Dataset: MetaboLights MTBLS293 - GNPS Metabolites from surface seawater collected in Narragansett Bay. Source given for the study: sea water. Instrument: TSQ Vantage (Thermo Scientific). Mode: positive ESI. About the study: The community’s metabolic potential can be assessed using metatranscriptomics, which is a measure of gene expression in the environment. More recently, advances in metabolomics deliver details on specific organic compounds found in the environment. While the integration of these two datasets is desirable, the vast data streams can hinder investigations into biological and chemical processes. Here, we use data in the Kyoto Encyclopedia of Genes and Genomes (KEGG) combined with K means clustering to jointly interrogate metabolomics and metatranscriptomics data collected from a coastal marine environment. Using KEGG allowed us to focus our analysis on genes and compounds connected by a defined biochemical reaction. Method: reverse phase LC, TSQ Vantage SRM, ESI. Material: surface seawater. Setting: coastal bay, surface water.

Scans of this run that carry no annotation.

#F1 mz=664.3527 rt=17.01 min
Large [over 15%]: [570.293 / 608.364 / 628.908 / 629.641 / 630.476 / 647.126 / 647.830]
Small [up to 15%]: [324.113 / 409.466 / 468.340 / 485.650 / 486.199 / 527.197 / 528.708 / 535.334 / 549.765 / 607.361 / 611.318 / 648.530]

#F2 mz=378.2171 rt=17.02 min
Large [over 15%]: [117.976 / 212.184 / 264.081 / 265.204]
Small [up to 15%]: [166.075 / 213.114 / 232.229 / 280.139 / 289.019 / 310.142 / 314.921 / 333.247 / 342.293 / 359.182 / 360.224 / 361.052]

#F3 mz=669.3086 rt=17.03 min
Large [over 15%]: [507.254 / 508.259]
Small [up to 15%]: [364.988]

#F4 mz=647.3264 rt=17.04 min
Large [over 15%]: [381.181 / 439.260 / 471.444 / 482.121 / 585.326 / 611.533 / 612.843 / 613.377 / 630.133]
Small [up to 15%]: [277.867 / 364.029 / 429.711 / 587.961 / 631.038]

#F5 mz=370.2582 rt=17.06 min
Large [over 15%]: [146.896 / 202.173 / 258.999 / 264.115 / 282.205 / 299.285 / 300.146 / 318.144 / 336.108 / 353.084]
Small [up to 15%]: [129.049 / 146.055 / 187.141 / 201.142 / 215.961 / 219.178 / 220.217 / 233.133 / 240.268 / 272.080 / 281.231 / 335.243]

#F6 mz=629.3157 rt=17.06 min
Large [over 15%]: [306.264 / 390.094 / 450.331 / 594.301 / 606.892 / 611.524 / 612.460]
Small [up to 15%]: [192.183 / 231.259 / 241.286 / 297.149 / 322.230 / 338.229 / 338.869 / 340.957 / 345.363 / 413.329 / 441.200 / 551.568 / 575.842 / 576.501 / 595.204]

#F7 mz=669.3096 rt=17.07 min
Large [over 15%]: [507.167 / 508.273]
Small [up to 15%]: [347.293 / 365.317 / 421.109 / 611.865 / 633.783]

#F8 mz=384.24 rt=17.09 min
Large [over 15%]: [251.010 / 295.305 / 313.066 / 331.137 / 349.115 / 367.065]
Small [up to 15%]: [158.963 / 173.067 / 185.190 / 189.032 / 199.100 / 203.022 / 205.034 / 226.907 / 233.129 / 247.199 / 267.143 / 276.026 / 277.325 / 312.143 / 321.019 / 323.289]

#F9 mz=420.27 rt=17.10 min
Large [over 15%]: [324.238 / 325.177 / 342.256 / 360.231 / 402.156]
Small [up to 15%]: [210.153 / 211.114 / 269.891 / 276.084 / 283.155 / 289.267 / 307.260 / 343.114 / 357.207 / 366.129 / 375.267 / 384.177 / 392.379 / 393.402]

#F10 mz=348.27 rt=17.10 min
Large [over 15%]: [188.078 / 264.234 / 265.198 / 288.305 / 313.296 / 330.123 / 331.161]
Small [up to 15%]: [149.044 / 190.942 / 201.057 / 216.147 / 221.176 / 240.115 / 251.960 / 284.811 / 287.208 / 303.081 / 307.184 / 312.303 / 316.266 / 320.199 / 332.199]

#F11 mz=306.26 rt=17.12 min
Large [over 15%]: [288.974]
Small [up to 15%]: [144.893 / 216.886 / 265.143 / 278.045 / 288.021]

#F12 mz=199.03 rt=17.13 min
Large [over 15%]: [68.933 / 71.026 / 71.927 / 78.893 / 80.881 / 82.962 / 93.041 / 94.905 / 96.943 / 98.095 / 99.995 / 106.973 / 110.876 / 114.043 / 121.013 / 125.071 / 128.065 / 157.923 / 180.112 / 181.105]
Small [up to 15%]: [109.091 / 163.125]

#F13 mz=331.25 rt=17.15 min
Large [over 15%]: [187.137 / 295.199 / 313.130]
Small [up to 15%]: [144.929 / 169.086 / 249.272 / 259.212 / 267.155 / 268.035 / 271.212 / 277.083 / 285.178 / 289.977 / 299.342]

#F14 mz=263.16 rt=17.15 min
Large [over 15%]: [147.022 / 157.033 / 159.033 / 160.943 / 162.942 / 175.096 / 179.014 / 185.069 / 189.015 / 199.166 / 203.136 / 207.095 / 217.036 / 221.021 / 227.051 / 235.230 / 245.146]
Small [up to 15%]: [135.129 / 144.956 / 170.954 / 181.079 / 209.145]

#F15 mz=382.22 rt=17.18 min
Large [over 15%]: [329.159 / 346.954 / 364.248 / 364.947]
Small [up to 15%]: [345.971]

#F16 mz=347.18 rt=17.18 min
Large [over 15%]: [200.154 / 264.197 / 311.055 / 329.046]
Small [up to 15%]: [118.049 / 265.292 / 274.826 / 283.245 / 287.337 / 338.294]

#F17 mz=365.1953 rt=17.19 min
Large [over 15%]: [280.100 / 311.013 / 328.769 / 346.320 / 347.126]
Small [up to 15%]: [201.096 / 209.141 / 217.201 / 224.072 / 233.092 / 279.062 / 283.118 / 285.052 / 293.145 / 297.160 / 307.152 / 309.258 / 318.879 / 321.313 / 324.008 / 329.396 / 332.099]

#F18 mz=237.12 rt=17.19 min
Large [over 15%]: [159.082 / 177.080 / 181.041 / 195.039 / 201.211 / 219.028]
Small [up to 15%]: [119.005 / 130.874 / 135.028 / 157.002 / 162.956 / 191.060 / 191.977 / 193.144 / 195.937 / 209.115 / 222.115 / 228.139]

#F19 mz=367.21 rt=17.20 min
Large [over 15%]: [313.211 / 331.182 / 349.077]
Small [up to 15%]: [119.051 / 185.106 / 207.038 / 219.056 / 235.144 / 251.147 / 277.287 / 286.256 / 295.193 / 304.335 / 309.322 / 338.892 / 350.320 / 358.246]

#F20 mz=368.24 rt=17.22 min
Large [over 15%]: [287.074 / 297.273 / 305.286 / 314.081 / 315.134 / 323.084 / 327.138 / 333.119 / 350.312]
Small [up to 15%]: [181.235 / 183.075 / 184.916 / 199.931 / 204.077 / 219.240 / 241.139 / 269.215 / 275.250 / 279.907 / 294.137 / 304.695 / 332.211]

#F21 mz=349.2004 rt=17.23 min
Large [over 15%]: [313.072 / 331.150]
Small [up to 15%]: [201.129 / 207.209 / 217.075 / 233.106 / 267.261 / 277.102 / 285.339 / 289.113 / 295.132 / 299.306 / 303.050]

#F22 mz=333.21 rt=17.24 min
Large [over 15%]: [297.191 / 315.126]
Small [up to 15%]: [161.037 / 162.945 / 179.173 / 181.096 / 185.185 / 195.064 / 201.075 / 203.151 / 216.921 / 219.104 / 225.154 / 231.070 / 236.748 / 241.065 / 243.304 / 251.184 / 255.001 / 259.171 / 269.170 / 279.258]

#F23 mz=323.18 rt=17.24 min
Large [over 15%]: [220.998 / 287.063 / 305.121]
Small [up to 15%]: [213.215 / 273.119 / 277.274 / 294.236 / 305.735]

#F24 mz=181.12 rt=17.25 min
Large [over 15%]: [94.893 / 106.983 / 121.030 / 135.024 / 139.026 / 144.996 / 163.044]
Small [up to 15%]: [81.003 / 119.068 / 122.911 / 137.029 / 139.878 / 152.983]

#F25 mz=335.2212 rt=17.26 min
Large [over 15%]: [299.117 / 317.143]
Small [up to 15%]: [148.968 / 187.121 / 189.141 / 203.187 / 253.229 / 263.312 / 281.323 / 289.228 / 317.958]

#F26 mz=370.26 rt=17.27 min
Large [over 15%]: [187.162 / 201.163 / 281.212 / 299.181 / 317.066 / 334.958 / 352.222]
Small [up to 15%]: [116.999 / 144.832 / 173.037 / 189.155 / 199.058 / 219.178 / 225.118 / 239.246 / 253.075 / 259.003 / 263.302 / 324.269 / 325.151 / 329.072 / 353.069]

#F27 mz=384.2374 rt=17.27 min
Large [over 15%]: [203.160 / 278.185 / 296.056 / 314.216 / 332.197 / 343.130 / 343.914 / 349.075 / 350.013 / 367.132]
Small [up to 15%]: [177.161 / 198.105 / 215.970 / 217.900 / 228.157 / 232.255 / 253.213 / 325.265 / 339.318 / 358.173 / 368.056 / 376.139]

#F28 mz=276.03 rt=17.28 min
Large [over 15%]: [215.103 / 216.182 / 231.828 / 234.819 / 239.960 / 258.141 / 259.202]
Small [up to 15%]: [109.002 / 143.053 / 149.127 / 158.994 / 187.067 / 200.995 / 202.095 / 211.071 / 217.252 / 229.138 / 230.984 / 233.059 / 252.925 / 260.226 / 261.285]

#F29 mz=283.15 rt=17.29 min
Large [over 15%]: [205.020 / 223.081 / 265.158]
Small [up to 15%]: [134.033 / 138.988 / 237.025 / 247.062]

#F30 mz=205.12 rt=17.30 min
Large [over 15%]: [144.982 / 159.104 / 169.062 / 177.051 / 187.014]
Small [up to 15%]: [131.099 / 149.039 / 163.078 / 173.001 / 188.111]

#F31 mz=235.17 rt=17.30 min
Large [over 15%]: [179.051 / 194.004 / 199.131 / 217.100]
Small [up to 15%]: [120.901 / 131.070 / 132.833 / 136.927 / 143.131 / 147.081 / 159.129 / 161.115 / 171.088 / 172.955 / 175.010 / 176.902 / 189.210 / 193.106]

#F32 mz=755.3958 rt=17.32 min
Large [over 15%]: [389.276 / 491.081 / 675.007 / 689.568 / 719.963 / 737.112]
Small [up to 15%]: [310.944 / 405.447 / 576.924 / 679.000]

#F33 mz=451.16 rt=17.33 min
Large [over 15%]: [286.997 / 387.218 / 388.398 / 405.169 / 415.173 / 433.209]
Small [up to 15%]: [128.032 / 148.924 / 233.232 / 300.028 / 301.843 / 327.154 / 330.985 / 338.392 / 341.261 / 361.388 / 365.201 / 390.981 / 396.169 / 404.405 / 432.338 / 434.072]

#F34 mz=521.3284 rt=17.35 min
Large [over 15%]: [485.150 / 503.125]
Small [up to 15%]: [466.180 / 467.328 / 484.053 / 502.257]

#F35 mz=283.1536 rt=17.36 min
Large [over 15%]: [206.012 / 224.053]
Small [up to 15%]: [204.995 / 223.126 / 266.068]

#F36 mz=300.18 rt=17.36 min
Large [over 15%]: [281.172 / 282.220 / 283.000]
Small [up to 15%]: [121.096 / 174.911 / 175.989 / 209.258 / 211.242 / 229.180 / 232.231 / 238.924 / 241.207 / 244.109 / 244.972 / 254.830 / 259.116 / 263.195 / 264.071 / 264.958 / 270.225]

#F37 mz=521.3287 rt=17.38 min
Large [over 15%]: [486.182 / 504.113]
Small [up to 15%]: [467.313 / 468.309 / 485.021 / 503.428]

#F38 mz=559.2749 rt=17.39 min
Large [over 15%]: [540.225 / 541.247]
Small [up to 15%]: [504.283 / 522.150 / 523.286 / 542.150]

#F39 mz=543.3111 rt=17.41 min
Large [over 15%]: [400.273 / 418.319 / 507.228 / 525.212]
Small [up to 15%]: [489.285 / 506.278 / 524.178]

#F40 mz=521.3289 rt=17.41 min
Large [over 15%]: [487.192 / 505.130]
Small [up to 15%]: [468.330 / 469.192 / 486.232 / 504.037 / 505.736]

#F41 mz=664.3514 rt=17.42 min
Large [over 15%]: [213.236 / 231.108 / 305.368 / 323.400 / 325.340 / 423.048 / 429.100 / 435.321 / 453.202 / 465.402 / 483.109 / 484.495 / 485.367 / 511.254 / 514.944 / 549.258 / 551.814 / 558.229 / 627.452 / 628.054 / 646.461]
Small [up to 15%]: [467.112]

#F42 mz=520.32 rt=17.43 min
Large [over 15%]: [466.351 / 484.221 / 502.121]
Small [up to 15%]: [323.373 / 460.421 / 465.295 / 483.409 / 485.090 / 500.987]

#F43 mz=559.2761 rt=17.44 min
Large [over 15%]: [540.238 / 541.248 / 542.275]
Small [up to 15%]: [504.236 / 505.257 / 522.273 / 523.146 / 524.335 / 543.349]

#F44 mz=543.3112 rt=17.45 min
Large [over 15%]: [400.262 / 401.240 / 418.257 / 419.269 / 507.329 / 508.251 / 525.320 / 526.270]
Small [up to 15%]: [489.363 / 490.347 / 506.347 / 524.290]

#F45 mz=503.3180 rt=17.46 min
Large [over 15%]: [466.222 / 467.249 / 485.195]
Small [up to 15%]: [484.060]

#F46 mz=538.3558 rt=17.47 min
Large [over 15%]: [505.133 / 523.124]
Small [up to 15%]: [487.190 / 504.148 / 522.148]

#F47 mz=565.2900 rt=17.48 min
Large [over 15%]: [546.233 / 547.127 / 548.406]
Small [up to 15%]: [265.221 / 293.358 / 320.827 / 440.450 / 451.337 / 463.338 / 465.525 / 485.281 / 503.250 / 504.255 / 521.033 / 521.680 / 526.374 / 527.923 / 530.280 / 544.872 / 545.425 / 547.894]

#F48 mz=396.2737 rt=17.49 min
Large [over 15%]: [307.261 / 325.103 / 343.141 / 361.034]
Small [up to 15%]: [146.979 / 159.177 / 167.098 / 211.218 / 219.258 / 223.126 / 245.101 / 263.139 / 269.032 / 283.111 / 297.275 / 299.208 / 314.037 / 315.322 / 333.141 / 351.166 / 377.905 / 379.083]

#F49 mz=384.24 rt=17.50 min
Large [over 15%]: [187.045 / 197.099 / 203.112 / 215.064 / 248.971 / 276.955 / 295.223 / 313.227 / 321.177 / 331.189 / 349.192 / 366.082 / 366.854]
Small [up to 15%]: [142.963 / 147.010 / 213.045 / 217.058 / 222.925 / 246.863 / 279.081 / 339.156 / 352.420]

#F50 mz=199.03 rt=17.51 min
Large [over 15%]: [72.006 / 78.920 / 80.946 / 83.018 / 85.944 / 93.010 / 94.961 / 96.953 / 100.013 / 106.909 / 110.975 / 113.992 / 120.975 / 125.025 / 128.165 / 135.128 / 156.059 / 156.996 / 157.932 / 163.064 / 181.023]
Small [up to 15%]: [171.167]

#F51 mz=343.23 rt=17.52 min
Large [over 15%]: [307.219 / 325.227]
Small [up to 15%]: [183.167 / 195.035 / 209.181 / 211.154 / 213.195 / 219.105 / 227.166 / 229.154 / 231.114 / 233.083 / 237.051 / 251.180 / 255.111 / 263.036 / 265.197 / 273.116 / 279.208 / 283.096 / 289.158 / 297.249]

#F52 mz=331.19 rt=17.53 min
Large [over 15%]: [295.158 / 313.085]
Small [up to 15%]: [182.983 / 185.145 / 187.045 / 199.012 / 201.021 / 203.134 / 211.052 / 215.022 / 217.142 / 225.026 / 229.060 / 239.234 / 243.181 / 252.885 / 257.255 / 261.089 / 271.062 / 277.206 / 284.929]

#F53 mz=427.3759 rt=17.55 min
Large [over 15%]: [268.966 / 287.061]
Small [up to 15%]: [251.228 / 273.151 / 327.078 / 400.375 / 408.986]

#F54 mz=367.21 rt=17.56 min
Large [over 15%]: [295.201 / 299.272 / 313.208 / 331.154 / 348.930]
Small [up to 15%]: [167.077 / 170.946 / 187.115 / 211.050 / 212.974 / 232.062 / 233.114 / 237.205 / 251.099 / 268.761 / 284.322 / 289.178 / 306.783 / 312.222 / 317.336 / 322.357 / 335.027]

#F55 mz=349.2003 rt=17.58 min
Large [over 15%]: [295.098 / 313.191 / 331.175]
Small [up to 15%]: [149.054 / 171.208 / 187.044 / 198.994 / 229.121 / 233.038 / 249.211 / 266.143]

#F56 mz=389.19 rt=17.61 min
Large [over 15%]: [320.083 / 357.305 / 371.220]
Small [up to 15%]: [175.175 / 177.083 / 198.198 / 211.113 / 221.202 / 235.197 / 306.009 / 311.080 / 329.188 / 333.383 / 343.271 / 353.256]

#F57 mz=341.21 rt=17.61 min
Large [over 15%]: [145.032 / 179.104 / 197.059 / 323.153]
Small [up to 15%]: [135.066 / 161.144 / 211.256 / 247.305 / 277.142 / 285.240 / 287.274 / 293.930 / 295.356 / 305.234 / 309.057 / 313.331 / 323.947]

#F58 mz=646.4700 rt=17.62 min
Large [over 15%]: [264.923 / 379.361 / 413.228 / 571.258 / 608.198 / 628.394 / 629.308]
Small [up to 15%]: [308.038 / 393.309 / 455.083 / 472.109 / 494.551]

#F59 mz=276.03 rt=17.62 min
Large [over 15%]: [197.144 / 234.858 / 257.152 / 258.211 / 261.275]
Small [up to 15%]: [142.907 / 164.073 / 173.035 / 215.213 / 215.998 / 217.247 / 222.046 / 229.984 / 231.978 / 233.963 / 247.050 / 259.133]

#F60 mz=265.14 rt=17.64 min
Large [over 15%]: [229.231 / 247.177]
Small [up to 15%]: [100.027 / 135.009 / 167.057 / 171.067 / 183.159 / 185.034 / 186.998 / 194.163 / 209.255 / 212.056 / 215.174 / 219.125 / 221.001 / 233.180 / 235.230 / 237.251 / 244.969 / 249.902]

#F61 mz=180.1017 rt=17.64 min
Large [over 15%]: [134.999 / 152.049 / 153.011 / 163.056]
Small [up to 15%]: [121.063 / 138.981 / 139.932 / 166.077]

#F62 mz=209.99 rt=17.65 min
Large [over 15%]: [127.012 / 147.128 / 150.105 / 167.114 / 168.037 / 168.960 / 191.019 / 192.167 / 193.998]
Small [up to 15%]: [84.104 / 138.902 / 144.902 / 150.854 / 157.122 / 164.084 / 173.152 / 173.950 / 175.931 / 178.216 / 185.013 / 189.110 / 198.088]

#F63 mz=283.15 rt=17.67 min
Large [over 15%]: [133.930 / 205.143 / 211.203 / 223.083 / 247.261 / 265.043 / 266.110]
Small [up to 15%]: [94.890 / 124.906 / 135.082 / 170.072 / 171.161 / 198.780 / 201.249 / 213.162 / 237.195 / 239.222 / 242.107 / 255.288 / 268.781]
